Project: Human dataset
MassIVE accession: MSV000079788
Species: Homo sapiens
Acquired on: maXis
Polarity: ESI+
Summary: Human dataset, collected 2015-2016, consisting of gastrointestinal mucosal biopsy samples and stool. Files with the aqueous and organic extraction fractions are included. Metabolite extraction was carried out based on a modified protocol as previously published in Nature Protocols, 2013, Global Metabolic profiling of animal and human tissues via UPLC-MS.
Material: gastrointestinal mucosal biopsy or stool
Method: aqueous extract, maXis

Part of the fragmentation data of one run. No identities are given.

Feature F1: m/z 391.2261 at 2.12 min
{"mz": [129.1006, 131.0885, 141.1020, 142.1081, 149.0213, 157.0963, 167.1154, 168.0314, 173.1271, 184.0816, 185.0937, 185.1653, 194.1207, 198.1252, 211.0480, 212.1370, 216.0953, 226.1170, 244.1337, 284.1212, 299.1693, 309.1486, 311.1729, 325.1429, 327.1635, 329.1754, 353.2052, 360.2214],
 "intensity": [100, 20, 50, 19, 33, 49, 24, 18, 26, 22, 38, 36, 24, 23, 19, 27, 45, 53, 27, 47, 20, 18, 27, 24, 20, 24, 20, 19]}

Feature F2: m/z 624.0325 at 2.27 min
{"mz": [393.9695, 475.9923, 477.9882, 540.0052, 558.0153, 622.0287],
 "intensity": [4, 3, 4, 13, 4, 100]}

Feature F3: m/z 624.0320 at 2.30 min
{"mz": [475.9932, 477.9887, 540.0056, 558.0153, 622.0290],
 "intensity": [3, 5, 12, 4, 100]}

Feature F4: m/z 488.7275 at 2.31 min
{"mz": [116.0676, 120.0795, 121.0812, 136.0570, 152.0570, 169.1282, 175.1194, 177.1000, 185.1016, 203.1189, 205.0968, 212.1394, 216.0953, 244.0897, 255.1451, 256.1454, 258.1394, 272.1679, 274.1289, 276.1336, 288.0785, 295.1729, 326.1768, 343.2092, 359.1131, 430.1248, 458.2347, 474.7293],
 "intensity": [13, 100, 18, 13, 12, 10, 17, 16, 13, 11, 14, 11, 9, 11, 37, 19, 11, 25, 10, 25, 12, 9, 12, 21, 13, 9, 14, 9]}

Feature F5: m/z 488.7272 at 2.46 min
{"mz": [110.0697, 120.0796, 121.0823, 129.0659, 133.0943, 136.0602, 152.0545, 158.0929, 159.0768, 173.0523, 175.1182, 177.1016, 191.1145, 205.0958, 230.1523, 231.0596, 244.0886, 255.1443, 256.1508, 272.1723, 276.1306, 277.1362, 288.0830, 326.1860, 343.2080, 344.2075, 359.1161, 458.2334],
 "intensity": [6, 100, 10, 6, 5, 8, 11, 7, 5, 8, 20, 16, 7, 11, 8, 7, 6, 33, 7, 11, 19, 6, 10, 7, 25, 7, 7, 10]}

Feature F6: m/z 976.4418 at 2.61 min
{"mz": [152.0531, 153.0672, 162.0612, 176.1061, 187.1091, 277.1227, 343.2086, 426.0782, 458.2348, 476.1859, 535.1497, 610.9072, 622.0231, 642.3570, 674.5807, 688.3220, 693.8023, 713.3682, 719.9186, 735.3823, 748.5555, 749.8340, 809.0757, 825.5612, 831.8326, 884.5959, 913.3873, 976.4440],
 "intensity": [13, 10, 9, 9, 12, 17, 31, 10, 11, 9, 16, 11, 15, 9, 12, 9, 9, 10, 11, 12, 12, 9, 9, 9, 9, 9, 10, 100]}

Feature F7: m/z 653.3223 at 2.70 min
{"mz": [103.0570, 113.0678, 120.0801, 129.1005, 130.0973, 136.0618, 152.0527, 157.0933, 158.0907, 175.1178, 185.0934, 216.0965, 216.1290, 221.1248, 231.1149, 259.1067, 259.1378, 261.7947, 277.1188, 342.1796, 360.1519, 360.1832, 361.1934, 387.1866, 433.2103, 609.3004, 635.3121, 653.3238],
 "intensity": [6, 6, 10, 6, 7, 5, 11, 6, 16, 21, 7, 7, 6, 7, 8, 13, 16, 5, 8, 6, 11, 11, 8, 6, 5, 10, 7, 100]}

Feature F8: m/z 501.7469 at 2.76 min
{"mz": [112.0852, 120.0793, 129.1010, 130.0487, 136.0622, 139.0841, 147.1085, 152.0575, 167.0796, 175.1180, 181.0606, 185.0587, 187.0681, 199.0666, 201.1236, 214.1230, 215.1382, 217.0805, 218.0855, 240.1319, 244.0915, 245.0772, 255.1470, 298.1035, 315.1255, 328.1970, 416.2570, 460.7497],
 "intensity": [28, 31, 34, 29, 29, 25, 28, 31, 23, 60, 24, 24, 31, 22, 27, 25, 35, 95, 29, 25, 65, 100, 30, 23, 30, 30, 22, 27]}

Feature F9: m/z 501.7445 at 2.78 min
{"mz": [102.0533, 110.0698, 115.0855, 155.0883, 157.0619, 158.0928, 172.0578, 173.0924, 175.1176, 181.0610, 182.0603, 199.0740, 201.1228, 212.1041, 215.1118, 217.0796, 222.1243, 226.1170, 232.1370, 240.1333, 244.0905, 244.1678, 245.0760, 246.0757, 286.1416, 315.1289, 383.2222, 416.2558],
 "intensity": [19, 19, 21, 18, 16, 25, 19, 27, 27, 53, 19, 36, 45, 18, 32, 100, 15, 22, 26, 19, 34, 18, 71, 46, 22, 29, 19, 16]}

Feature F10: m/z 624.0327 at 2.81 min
{"mz": [393.9688, 477.9869, 540.0054, 558.0154, 622.0293],
 "intensity": [3, 4, 11, 4, 100]}

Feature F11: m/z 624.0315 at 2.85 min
{"mz": [393.9709, 477.9881, 540.0052, 558.0159, 622.0291],
 "intensity": [3, 4, 12, 4, 100]}

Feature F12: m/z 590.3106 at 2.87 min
{"mz": [102.0516, 110.0697, 129.1005, 130.0855, 140.0691, 147.1100, 183.1459, 185.0898, 187.1429, 195.0765, 195.1141, 203.1023, 212.1006, 213.0885, 213.1217, 215.1385, 216.1338, 231.0967, 240.0956, 240.1319, 241.0799, 258.1071, 313.1864, 359.1844, 386.2025, 456.2157, 471.7359, 480.2338],
 "intensity": [16, 19, 100, 23, 18, 21, 27, 29, 17, 15, 19, 15, 19, 19, 17, 15, 19, 19, 17, 20, 19, 25, 22, 15, 22, 18, 26, 15]}

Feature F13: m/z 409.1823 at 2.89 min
{"mz": [110.0715, 120.0803, 129.1012, 130.0482, 130.0829, 136.0754, 158.0896, 159.0912, 173.1275, 175.1175, 189.0911, 190.0545, 195.0802, 195.1123, 201.1272, 211.1150, 214.0871, 217.0777, 221.1360, 226.1133, 227.1052, 228.1520, 253.1324, 254.1602, 267.0926, 306.1538, 325.1877, 409.1806],
 "intensity": [35, 27, 31, 18, 18, 20, 18, 17, 20, 28, 26, 18, 24, 22, 19, 23, 22, 19, 21, 22, 21, 18, 16, 15, 16, 18, 24, 100]}

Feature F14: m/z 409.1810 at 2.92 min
{"mz": [102.0541, 110.0707, 112.0867, 115.0877, 120.0803, 129.1023, 136.0758, 143.1146, 147.1113, 148.0624, 155.0804, 157.1295, 158.0627, 158.0904, 159.0914, 173.1297, 175.1171, 177.1021, 183.1453, 187.1077, 197.1080, 197.1307, 200.1432, 229.1227, 245.0575, 293.2043, 359.2464, 409.1839],
 "intensity": [37, 36, 28, 28, 42, 37, 42, 31, 22, 19, 35, 20, 22, 31, 19, 20, 44, 20, 19, 22, 23, 27, 20, 20, 20, 20, 24, 100]}

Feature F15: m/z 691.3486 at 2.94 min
{"mz": [102.0541, 116.0677, 158.0917, 169.0963, 171.0774, 175.1189, 186.0854, 188.0994, 191.1170, 195.1113, 212.1031, 213.0847, 213.1080, 227.1023, 240.1310, 241.0807, 299.1360, 305.1625, 324.1277, 337.1848, 342.1287, 360.1417, 369.1765, 370.1710, 376.1964, 408.2241, 413.1595, 691.3484],
 "intensity": [9, 8, 10, 17, 12, 14, 17, 15, 9, 8, 8, 12, 8, 8, 19, 12, 23, 23, 7, 13, 19, 7, 8, 17, 7, 7, 8, 100]}

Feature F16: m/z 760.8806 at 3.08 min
{"mz": [102.0549, 141.0999, 169.0963, 213.0887, 240.1327, 241.0804, 241.1408, 259.0910, 311.1727, 316.1109, 324.1148, 332.1434, 337.1844, 342.1284, 343.1317, 350.1820, 360.1378, 408.2207, 413.1649, 414.1655, 426.2353, 431.1762, 444.2451, 541.2984, 542.2990, 545.7977, 612.3316, 683.3685],
 "intensity": [13, 15, 25, 21, 47, 37, 9, 11, 14, 11, 13, 14, 14, 100, 26, 9, 22, 23, 62, 16, 13, 19, 21, 51, 22, 13, 20, 12]}

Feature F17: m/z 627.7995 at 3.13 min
{"mz": [104.0515, 110.0710, 129.1007, 136.0740, 137.0780, 155.0901, 158.0913, 175.1178, 186.0835, 227.1060, 240.1358, 245.0752, 248.1131, 249.0980, 266.1222, 288.1078, 302.0955, 303.2099, 305.1375, 314.1319, 390.2427, 394.2213, 422.2120, 423.2093, 518.3040, 553.2526, 554.2626, 589.3358],
 "intensity": [19, 100, 80, 67, 23, 36, 28, 42, 27, 17, 32, 18, 18, 40, 71, 18, 23, 19, 21, 20, 41, 27, 53, 21, 31, 47, 18, 31]}

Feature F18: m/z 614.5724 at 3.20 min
{"mz": [102.0533, 110.0691, 116.0676, 129.1007, 131.1160, 136.0740, 155.0780, 159.1097, 175.1189, 181.1067, 185.0539, 198.0901, 200.1001, 209.1040, 213.0840, 214.1583, 225.1214, 241.0832, 246.1598, 251.1033, 253.1661, 299.1728, 358.2086, 502.2686, 512.2835, 556.3473, 573.3051, 574.3060],
 "intensity": [29, 76, 38, 88, 38, 31, 31, 35, 26, 44, 50, 31, 47, 61, 25, 25, 44, 35, 37, 27, 41, 28, 29, 44, 27, 35, 100, 26]}

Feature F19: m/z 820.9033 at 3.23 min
{"mz": [141.1031, 169.0959, 195.0745, 213.0851, 241.0827, 259.0920, 284.1223, 298.1392, 316.1136, 324.1216, 326.1705, 332.1473, 342.1290, 343.1313, 360.1396, 365.2177, 413.1656, 414.1680, 431.1774, 452.2130, 472.2762, 473.2767, 605.8154, 606.3205, 640.3618, 641.3697, 741.4130, 742.4150],
 "intensity": [14, 30, 12, 24, 32, 20, 11, 32, 12, 10, 12, 12, 100, 29, 40, 9, 69, 28, 28, 10, 38, 12, 32, 25, 37, 14, 15, 11]}

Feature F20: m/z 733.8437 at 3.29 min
{"mz": [129.1009, 134.0414, 156.0744, 159.0753, 171.1101, 187.0678, 199.0709, 217.0835, 224.1465, 227.0670, 245.0759, 248.1638, 258.1037, 288.1186, 298.1053, 298.1446, 313.1811, 316.1125, 317.1174, 349.2039, 350.2068, 369.1345, 387.1498, 388.1526, 462.2948, 474.1749, 486.2212, 502.1805],
 "intensity": [8, 6, 7, 9, 6, 7, 7, 6, 6, 35, 31, 10, 10, 24, 7, 6, 6, 100, 16, 24, 13, 6, 58, 6, 9, 6, 7, 7]}

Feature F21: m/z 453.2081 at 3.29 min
{"mz": [104.0502, 110.0708, 120.0805, 124.0801, 129.1015, 136.0733, 146.0593, 147.1142, 156.0990, 157.1335, 159.1161, 169.1011, 169.1284, 171.1116, 175.1160, 187.0741, 187.1089, 191.1184, 200.1359, 201.1228, 212.1422, 240.1647, 268.1612, 270.1093, 323.1744, 345.1639, 387.1991, 453.2077],
 "intensity": [5, 10, 12, 6, 9, 14, 5, 6, 6, 4, 5, 6, 4, 4, 4, 5, 4, 4, 4, 10, 5, 4, 4, 4, 4, 5, 5, 100]}

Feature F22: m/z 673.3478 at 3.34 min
{"mz": [101.0694, 129.1020, 145.0971, 159.1143, 173.0918, 175.1175, 200.1041, 212.1041, 216.0972, 230.1113, 241.0809, 246.1574, 258.1078, 300.1543, 315.1640, 327.1299, 328.1638, 340.1555, 357.1870, 374.2155, 488.2531, 501.2597, 501.7567, 502.2741, 556.2817, 573.3083, 574.3101, 600.3273],
 "intensity": [35, 32, 27, 16, 17, 35, 17, 15, 51, 17, 24, 16, 21, 19, 23, 23, 19, 19, 18, 25, 15, 18, 15, 26, 16, 100, 24, 23]}

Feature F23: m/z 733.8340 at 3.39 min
{"mz": [102.0527, 143.1148, 147.1102, 187.0690, 189.0828, 199.0668, 215.1363, 217.0776, 227.0621, 228.0686, 245.0725, 248.1555, 258.1039, 274.1002, 286.0992, 288.1141, 289.1151, 316.1086, 317.1118, 349.2014, 350.2052, 373.1297, 387.1441, 388.1492, 462.2826, 486.2094, 487.2122, 520.1826],
 "intensity": [4, 5, 7, 9, 4, 6, 4, 7, 38, 4, 26, 6, 10, 4, 6, 23, 4, 100, 17, 17, 5, 4, 47, 8, 8, 10, 4, 4]}

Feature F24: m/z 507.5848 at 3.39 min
{"mz": [102.0522, 110.0676, 113.0689, 129.1005, 141.0974, 144.0709, 147.0747, 155.0786, 157.0589, 158.0900, 159.0741, 173.0890, 173.1271, 175.1155, 181.0576, 183.1479, 187.0674, 199.0677, 201.0820, 201.1196, 215.1329, 217.0811, 245.0719, 259.1332, 316.1086, 403.1953, 420.2102, 481.2694],
 "intensity": [59, 20, 16, 35, 16, 15, 27, 17, 22, 26, 37, 100, 19, 50, 24, 16, 27, 25, 40, 27, 19, 17, 23, 20, 21, 14, 21, 16]}

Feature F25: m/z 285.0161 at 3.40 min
{"mz": [92.0468, 108.0423, 109.0444, 130.0134, 132.0119, 156.0081, 157.0102, 158.0067, 184.0697, 219.0364],
 "intensity": [21, 100, 5, 19, 6, 77, 10, 4, 3, 4]}

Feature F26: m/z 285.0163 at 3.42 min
{"mz": [92.0474, 108.0419, 109.0455, 130.0140, 132.0100, 156.0085, 157.0111],
 "intensity": [15, 100, 7, 11, 5, 95, 4]}

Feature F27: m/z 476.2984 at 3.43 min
{"mz": [110.0679, 116.0648, 120.0779, 129.0985, 130.0468, 133.0833, 134.0861, 136.0715, 147.1083, 156.0073, 173.0877, 175.0987, 177.1080, 178.1086, 201.1210, 205.1000, 212.1402, 215.1360, 221.1342, 245.1037, 269.1330, 282.1507, 283.1705, 326.1653, 327.1920, 446.2416, 459.2714, 460.2754],
 "intensity": [21, 6, 12, 37, 6, 100, 12, 14, 12, 9, 7, 11, 73, 10, 7, 7, 6, 8, 18, 7, 6, 8, 7, 6, 6, 7, 19, 7]}

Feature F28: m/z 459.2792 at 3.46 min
{"mz": [110.0712, 112.0848, 120.0814, 129.1017, 133.0849, 136.0748, 147.1104, 155.0822, 157.0589, 160.0921, 169.0972, 175.0711, 175.1172, 177.1105, 181.0969, 187.1086, 195.0714, 198.1126, 201.1214, 215.0961, 217.1490, 226.1283, 227.1174, 244.1650, 246.1604, 251.1450, 285.1915, 316.1571],
 "intensity": [34, 20, 34, 71, 89, 25, 25, 20, 20, 20, 20, 19, 42, 100, 20, 24, 20, 25, 42, 20, 21, 18, 19, 33, 20, 19, 22, 21]}

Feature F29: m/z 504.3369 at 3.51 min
{"mz": [110.0693, 116.0699, 120.0797, 129.0624, 129.1020, 130.0668, 141.1033, 143.0838, 147.1126, 155.0809, 159.0914, 175.1142, 177.1136, 187.1439, 195.1156, 197.1299, 201.1217, 205.0977, 214.1162, 215.1381, 231.0435, 231.0925, 244.1721, 252.1026, 283.1375, 325.1943, 341.1871, 504.3358],
 "intensity": [47, 31, 79, 35, 100, 42, 35, 31, 31, 46, 65, 34, 75, 31, 36, 35, 50, 41, 35, 46, 30, 34, 32, 35, 36, 41, 41, 31]}

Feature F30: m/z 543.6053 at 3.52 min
{"mz": [102.0529, 110.0682, 116.0676, 127.0470, 129.0992, 136.0728, 143.1163, 145.0580, 147.1101, 171.1092, 183.1081, 185.0877, 201.1183, 213.0838, 226.1515, 240.1287, 246.1793, 284.1189, 285.1224, 286.1335, 306.1381, 325.2169, 337.1774, 355.1548, 355.1873, 383.1824, 471.3194, 497.2205],
 "intensity": [12, 29, 22, 22, 39, 22, 14, 21, 22, 13, 16, 28, 23, 54, 100, 23, 17, 54, 14, 13, 19, 13, 15, 12, 18, 15, 30, 14]}

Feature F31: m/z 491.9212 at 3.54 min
{"mz": [102.0528, 120.0783, 129.0992, 130.0832, 130.1027, 136.0696, 147.1093, 157.0571, 159.0877, 171.1073, 186.1208, 187.1036, 189.0858, 199.0679, 203.0633, 217.0765, 226.1484, 244.1606, 245.1664, 272.0813, 283.1356, 290.0923, 301.1436, 357.2457, 370.1657, 396.2148, 414.2282, 415.2339],
 "intensity": [11, 14, 83, 22, 16, 11, 28, 11, 11, 12, 14, 26, 13, 15, 12, 20, 23, 100, 14, 24, 19, 27, 15, 10, 10, 16, 24, 11]}

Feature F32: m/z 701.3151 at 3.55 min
{"mz": [110.0661, 127.0455, 129.1000, 161.0863, 171.0688, 173.0503, 183.1060, 201.1166, 213.0800, 229.0741, 240.1300, 244.1575, 284.1120, 284.1536, 286.1294, 326.0881, 355.1473, 358.2004, 373.1605, 383.1796, 415.2162, 416.2205, 438.1798, 456.1905, 464.7148, 474.2078, 546.2512, 685.2747],
 "intensity": [30, 30, 27, 47, 52, 34, 32, 66, 57, 48, 26, 85, 100, 43, 68, 41, 46, 26, 43, 43, 29, 35, 29, 38, 32, 26, 53, 27]}

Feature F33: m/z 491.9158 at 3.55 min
{"mz": [102.0514, 129.0973, 130.0810, 147.0719, 147.1077, 171.0696, 171.1053, 175.0639, 185.1586, 186.1177, 187.1006, 189.0783, 203.0574, 226.1483, 227.0930, 244.1571, 245.1625, 272.0778, 283.1300, 290.0871, 301.1384, 302.1314, 325.1351, 353.1367, 357.2389, 370.1611, 396.2101, 414.2190],
 "intensity": [22, 93, 18, 11, 26, 12, 13, 10, 11, 14, 22, 13, 18, 23, 10, 100, 19, 30, 24, 15, 13, 9, 11, 11, 15, 18, 14, 22]}

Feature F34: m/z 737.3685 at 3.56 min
{"mz": [110.0685, 129.0614, 129.0956, 147.1064, 157.0699, 186.1194, 186.1612, 187.1008, 189.0873, 197.1590, 199.1018, 227.1463, 244.1581, 245.1587, 256.1178, 283.1292, 285.1491, 301.1405, 396.2065, 414.2196, 444.1670, 457.1973, 470.1335, 488.1455, 513.2834, 621.9982, 658.3506, 737.3658],
 "intensity": [16, 19, 87, 22, 16, 17, 18, 18, 18, 26, 16, 16, 100, 33, 15, 41, 15, 69, 22, 48, 16, 16, 17, 22, 29, 19, 22, 29]}

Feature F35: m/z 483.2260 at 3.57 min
{"mz": [102.0496, 110.0672, 113.0663, 120.0757, 129.0606, 129.0981, 130.0804, 131.0765, 136.0687, 147.1059, 155.0764, 161.0674, 169.0874, 172.1041, 173.1218, 175.1120, 185.0872, 186.1165, 189.0603, 213.0810, 217.0758, 237.1267, 241.0771, 268.1277, 283.1674, 295.1561, 414.2605, 481.2466],
 "intensity": [19, 18, 30, 65, 19, 100, 17, 16, 31, 20, 17, 52, 15, 15, 19, 20, 23, 67, 41, 24, 27, 15, 16, 16, 19, 16, 27, 39]}

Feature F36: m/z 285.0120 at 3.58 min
{"mz": [92.0455, 108.0407, 109.0433, 130.0119, 156.0062, 157.0081],
 "intensity": [14, 100, 4, 12, 71, 5]}

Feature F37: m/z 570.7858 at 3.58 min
{"mz": [108.0399, 129.0977, 156.0062, 157.0080, 158.0019, 285.0116, 286.0131, 287.0079, 288.0098],
 "intensity": [11, 11, 100, 8, 5, 72, 11, 25, 4]}

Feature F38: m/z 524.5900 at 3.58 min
{"mz": [102.0528, 110.0659, 120.0755, 128.1004, 129.0966, 136.0695, 141.0988, 143.0760, 147.1085, 155.1080, 156.0968, 161.0854, 171.0681, 183.1063, 185.0844, 201.1164, 202.1204, 213.0799, 226.1473, 229.1087, 232.1121, 258.1352, 284.1147, 298.1258, 325.2089, 365.1319, 374.2632, 471.3116],
 "intensity": [12, 12, 13, 13, 39, 18, 16, 12, 17, 13, 26, 19, 15, 21, 22, 100, 12, 41, 41, 21, 13, 12, 44, 14, 20, 16, 13, 18]}

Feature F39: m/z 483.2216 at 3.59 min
{"mz": [102.0492, 103.0482, 113.0664, 116.0638, 120.0757, 129.0978, 130.0814, 136.0690, 147.1073, 161.0676, 166.0553, 167.1119, 181.0535, 183.1427, 185.0860, 186.1154, 189.0634, 201.1163, 217.0735, 225.1215, 231.0887, 235.0960, 245.0650, 260.1823, 268.1340, 339.1927, 450.2130, 481.2437],
 "intensity": [41, 37, 65, 32, 98, 100, 52, 66, 50, 38, 42, 37, 32, 55, 64, 60, 51, 35, 36, 48, 34, 49, 41, 33, 32, 32, 42, 40]}

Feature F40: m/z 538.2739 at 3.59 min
{"mz": [102.0503, 110.0652, 120.0778, 129.0975, 136.0676, 154.0912, 155.0767, 156.0074, 158.0874, 161.0861, 172.1019, 173.1215, 175.1122, 182.0866, 183.0686, 183.1425, 187.0980, 200.0969, 201.0774, 201.1131, 209.0860, 227.0978, 271.1681, 288.1928, 289.2025, 311.1259, 329.1359, 516.2994],
 "intensity": [26, 49, 37, 100, 50, 37, 34, 37, 28, 24, 26, 30, 35, 48, 30, 47, 24, 24, 26, 26, 24, 60, 28, 80, 25, 34, 26, 35]}

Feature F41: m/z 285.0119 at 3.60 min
{"mz": [92.0455, 108.0406, 109.0436, 130.0114, 132.0087, 156.0060, 157.0081],
 "intensity": [14, 100, 7, 15, 3, 81, 6]}

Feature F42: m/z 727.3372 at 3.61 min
{"mz": [129.0974, 131.1115, 147.1063, 181.0902, 183.1418, 199.0999, 200.0991, 209.0831, 211.1358, 218.1418, 227.0949, 228.1590, 242.1407, 243.1432, 294.1692, 322.1645, 328.1861, 329.1704, 339.1901, 346.1959, 410.2267, 422.2258, 450.2175, 521.2532, 556.3262, 557.3265, 671.3475, 727.3348],
 "intensity": [42, 27, 27, 41, 39, 36, 18, 39, 15, 38, 22, 18, 41, 16, 23, 15, 16, 28, 68, 29, 18, 21, 55, 31, 100, 31, 15, 38]}

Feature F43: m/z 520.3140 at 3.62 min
{"mz": [102.0509, 110.0652, 120.0742, 127.0465, 129.0982, 130.0802, 131.0731, 133.0818, 136.0691, 143.1133, 155.0750, 173.0965, 175.1107, 177.1044, 185.0839, 187.0623, 201.1169, 213.0849, 215.1302, 221.1287, 226.1112, 226.1472, 265.1538, 283.1680, 309.1741, 326.1593, 327.1962, 503.2865],
 "intensity": [19, 10, 20, 12, 62, 14, 10, 100, 30, 10, 14, 9, 12, 46, 16, 12, 10, 10, 18, 23, 13, 10, 18, 9, 12, 12, 9, 22]}

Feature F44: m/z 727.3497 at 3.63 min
{"mz": [129.0997, 130.0840, 131.1152, 147.1096, 181.0930, 183.1455, 199.1035, 209.0883, 211.1403, 213.0823, 218.1447, 227.0980, 242.1446, 294.1734, 322.1694, 328.1908, 329.1773, 339.1961, 340.1978, 346.2007, 431.1277, 450.2260, 451.2295, 521.2613, 542.1646, 556.3340, 557.3363, 727.3464],
 "intensity": [45, 15, 25, 18, 55, 31, 41, 55, 23, 15, 44, 19, 38, 27, 21, 22, 40, 100, 23, 35, 15, 42, 20, 35, 15, 79, 37, 38]}

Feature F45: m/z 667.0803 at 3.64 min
{"mz": [112.0355, 129.0990, 143.1145, 144.0620, 148.0569, 159.0732, 171.0723, 171.1097, 187.0679, 189.0838, 199.0659, 201.1200, 215.0975, 217.0777, 226.1149, 227.0612, 229.1130, 240.1288, 245.0716, 247.1232, 258.1055, 286.0967, 286.1335, 288.1149, 316.1068, 317.1111, 387.1433, 622.0171],
 "intensity": [15, 85, 39, 24, 16, 25, 17, 15, 38, 43, 23, 19, 17, 37, 29, 100, 14, 23, 58, 20, 25, 34, 15, 30, 95, 15, 38, 58]}

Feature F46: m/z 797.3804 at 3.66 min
{"mz": [110.0710, 129.0647, 129.1027, 131.0880, 131.1170, 152.0560, 155.0785, 175.1190, 183.1489, 195.0757, 200.1034, 213.0846, 214.1531, 215.1603, 225.1270, 226.1232, 242.1496, 243.1480, 258.1058, 303.1754, 326.1678, 339.2014, 410.2345, 442.2290, 528.1919, 631.3109, 632.3167, 746.3461],
 "intensity": [22, 20, 65, 17, 58, 17, 23, 20, 23, 23, 22, 25, 28, 19, 28, 21, 100, 29, 24, 47, 17, 23, 23, 21, 17, 39, 18, 21]}

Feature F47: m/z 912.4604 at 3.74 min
{"mz": [129.1008, 147.1141, 159.0781, 187.0737, 227.0685, 245.0795, 258.1102, 260.1975, 288.1232, 316.1169, 317.1179, 345.1803, 369.1388, 387.1553, 388.1578, 486.2209, 487.2239, 503.3253, 559.3140, 579.9620, 601.2465, 604.3746, 605.3789, 705.4237, 718.8851, 719.3828, 771.3191, 912.4624],
 "intensity": [8, 10, 6, 6, 29, 20, 7, 17, 19, 100, 15, 7, 7, 86, 21, 10, 10, 9, 6, 6, 6, 14, 6, 7, 10, 7, 7, 37]}

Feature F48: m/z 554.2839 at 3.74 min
{"mz": [110.0715, 120.0832, 129.1015, 136.0746, 137.0777, 138.0663, 141.1052, 166.0640, 183.1144, 183.1511, 193.1018, 195.0886, 201.1241, 204.1405, 209.0907, 212.1142, 235.1186, 237.1257, 238.1299, 255.1560, 265.1184, 268.1647, 343.1668, 364.1918, 398.2126, 417.7109, 497.2175, 526.3109],
 "intensity": [83, 25, 42, 54, 13, 13, 17, 19, 17, 13, 15, 22, 34, 13, 14, 15, 34, 100, 20, 19, 13, 13, 16, 13, 15, 13, 16, 16]}

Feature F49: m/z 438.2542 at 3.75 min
{"mz": [110.0715, 129.1024, 138.0673, 143.1184, 157.0994, 158.0945, 166.0620, 171.1139, 171.1502, 172.1532, 181.1093, 183.1137, 186.0883, 192.0779, 199.1465, 200.1419, 209.1042, 210.1066, 212.1048, 228.1362, 257.1263, 266.1639, 271.1784, 299.1720, 310.1786, 325.1879, 337.2000, 365.2335],
 "intensity": [100, 56, 13, 25, 13, 11, 12, 22, 79, 12, 20, 20, 42, 20, 26, 12, 50, 14, 13, 48, 27, 42, 13, 18, 33, 11, 17, 12]}

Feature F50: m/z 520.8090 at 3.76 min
{"mz": [120.0806, 127.0875, 129.1032, 130.0882, 147.1128, 155.0823, 169.1343, 170.1372, 187.1092, 197.1301, 201.1270, 215.1408, 217.0828, 227.1762, 230.1516, 248.1635, 252.1368, 266.1526, 284.1627, 298.1421, 316.1537, 330.1692, 361.2489, 385.2145, 395.1951, 413.2073, 429.2359, 498.2959],
 "intensity": [8, 100, 27, 9, 17, 82, 53, 8, 10, 38, 9, 18, 42, 10, 8, 26, 12, 8, 21, 12, 11, 28, 11, 11, 22, 46, 7, 19]}

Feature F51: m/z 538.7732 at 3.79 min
{"mz": [102.0527, 104.0507, 120.0785, 129.0999, 130.0834, 130.1020, 147.1098, 171.1076, 173.0883, 185.0893, 197.1245, 199.1034, 201.0823, 209.0883, 213.0827, 215.1343, 216.1314, 226.1140, 227.1008, 240.1299, 243.1288, 244.1256, 260.1919, 331.1573, 341.1769, 344.1207, 456.1998, 475.3132],
 "intensity": [12, 9, 7, 100, 9, 8, 11, 4, 9, 5, 7, 6, 8, 8, 15, 18, 7, 23, 4, 17, 4, 15, 11, 4, 4, 7, 4, 6]}
